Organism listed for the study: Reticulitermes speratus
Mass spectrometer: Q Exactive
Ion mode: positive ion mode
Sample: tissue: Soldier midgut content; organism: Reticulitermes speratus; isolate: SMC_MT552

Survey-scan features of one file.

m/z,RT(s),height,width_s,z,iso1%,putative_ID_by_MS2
338.3247,1553,4.1e5,10,-,-,
360.3235,1553,4.0e5,14,1,24,
445.2883,1553,3.8e5,22,-,-,
376.2975,1553,3.6e5,14,1,22,
338.2754,1553,2.3e5,10,1,23,
511.3278,1553,2.2e5,22,2,41,
490.2814,1553,2.2e5,10,-,-,
451.4262,1553,2.1e5,10,-,-,
482.3521,1553,2.0e5,10,-,-,
338.3692,1553,1.5e5,12,-,-,
463.3209,1553,1.3e5,10,-,-,
565.3034,1553,1.3e5,8,-,-,
338.3418,1555,8.4e7,10,1,24,
321.3151,1555,8.8e5,10,1,29,C22H41O+
497.3165,1555,3.6e5,10,-,-,
467.8033,1555,2.9e5,17,2,31,
511.3685,1555,1.6e5,10,-,-,
317.1496,1557,1.4e5,2169,-,-,C17H21N2O4+
457.2715,1566,2.3e5,28,1,29,
441.2976,1571,2.0e5,60,-,-,
492.4413,1577,2.9e5,10,1,37,
379.0137,1582,5.1e5,7,1,16,
573.9005,1582,3.5e5,7,1,16,
393.0655,1582,1.4e5,7,-,-,
338.3417,1596,5.8e5,14,1,22,
934.6419,1623,1.8e5,9,1,58,
776.2329,1631,1.5e5,10,1,71,
547.5200,1634,1.6e5,10,1,39,
801.5533,1677,3.5e5,10,1,52,
822.4825,1677,1.7e5,10,1,60,
677.4335,1706,2.0e7,11,1,48,
694.4601,1706,1.6e7,11,1,45,
715.3892,1706,4.2e6,11,1,49,
699.4150,1706,2.5e6,11,1,46,
722.4913,1706,9.0e5,11,1,51,
708.4754,1706,1.6e5,9,1,51,
621.3712,1706,1.4e5,11,-,-,
473.2815,1706,1.4e5,9,-,-,
444.4049,1741,6.4e6,16,1,31,C26H54NO4+
427.3782,1741,4.1e6,16,1,28,C26H51O4+
465.3342,1741,1.5e6,16,1,27,
449.3601,1741,1.3e6,16,1,29,
472.4360,1743,2.8e5,17,1,25,
462.1468,1752,4.6e6,14,1,39,
445.1200,1752,7.6e5,14,1,34,
340.3573,1756,4.2e5,13,1,31,
366.3730,1759,1.4e6,12,1,23,
900.5611,1761,1.5e5,12,1,67,C47H83NO13P+
675.5439,1764,3.8e5,16,1,45,SM 32:1;O2; C37H75N2O6P [M+H]+
876.5610,1771,3.1e5,11,1,56,PI 36:4; C45H79O13P [M+NH4]+
850.2523,1771,1.3e5,11,1,60,
886.4011,1775,6.7e6,9,1,59,
907.3299,1775,3.7e6,11,1,62,
869.3733,1775,3.5e6,9,1,58,
891.3559,1775,1.9e6,11,1,57,
914.4321,1775,3.7e5,11,1,60,
832.5711,1775,3.0e5,21,-,-,
800.5291,1781,1.3e5,11,-,-,PI 30:0; C39H75O13P [M+NH4]+
573.9005,1792,2.0e5,6,-,-,
704.5230,1792,1.7e5,23,1,44,PC 30:1; C38H74NO8P [M+H]+
617.5021,1796,2.1e5,14,1,45,
790.5236,1805,1.3e5,18,1,41,
833.5742,1818,1.3e5,28,-,-,
712.5134,1823,1.9e5,10,1,40,PG 30:0; C36H71O10P [M+NH4]+
730.5388,1837,7.5e5,14,1,40,PC 32:2; C40H76NO8P [M+H]+
808.5708,1847,3.1e5,21,1,45,
852.5607,1853,3.3e5,12,1,47,PI 34:2; C43H79O13P [M+NH4]+
902.5767,1865,1.3e6,12,1,52,C47H85NO13P+
907.5318,1865,4.1e5,12,1,53,C47H81O13P [M+Na]+
923.5043,1865,3.0e5,12,1,48,
780.5545,1865,1.9e5,24,1,52,PC 36:5; C44H78NO8P [M+H]+
878.5765,1873,2.4e6,12,1,47,PI 36:3; C45H81O13P [M+NH4]+
701.5597,1873,7.9e5,16,1,46,SM 34:2;O2; C39H77N2O6P [M+H]+
883.5318,1873,6.6e5,12,1,55,C45H81NaO13P+
899.5042,1873,4.8e5,12,1,49,
601.5193,1873,2.1e5,10,1,43,
688.4917,1873,1.8e5,12,1,35,
861.5499,1875,2.1e5,12,1,51,C45H81O13P [M+H]+
756.5545,1877,1.3e6,18,1,47,PC 34:3; C42H78NO8P [M+H]+
834.5863,1879,6.9e5,20,1,53,
745.5579,1888,1.5e5,22,-,-,
764.5444,1890,1.6e5,12,1,54,PG 34:2; C40H75O10P [M+NH4]+
806.5703,1892,9.9e5,16,1,57,PC 38:6; C46H80NO8P [M+H]+
508.4364,1892,1.6e5,10,1,40,
661.5284,1897,2.1e5,28,1,37,
643.5177,1905,2.9e5,18,1,34,
782.5703,1907,6.2e6,14,1,48,
804.5521,1907,3.6e5,12,1,49,
820.5259,1907,2.1e5,14,1,54,
792.5393,1910,4.4e5,18,1,49,
1210.8158,1910,2.6e5,10,1,90,
744.5546,1914,3.3e5,20,-,-,C41H79NO8P+
834.5862,1917,8.4e5,20,1,49,
546.4521,1920,6.7e6,12,1,39,
567.3813,1920,3.8e6,10,1,38,
529.4244,1920,3.1e6,10,1,31,C34H57O4+
551.4073,1920,2.6e6,12,1,41,
574.4836,1920,1.6e5,10,1,39,
528.4179,1923,3.0e6,10,-,-,
706.5387,1923,5.3e5,14,1,37,PC 30:0; C38H76NO8P [M+H]+
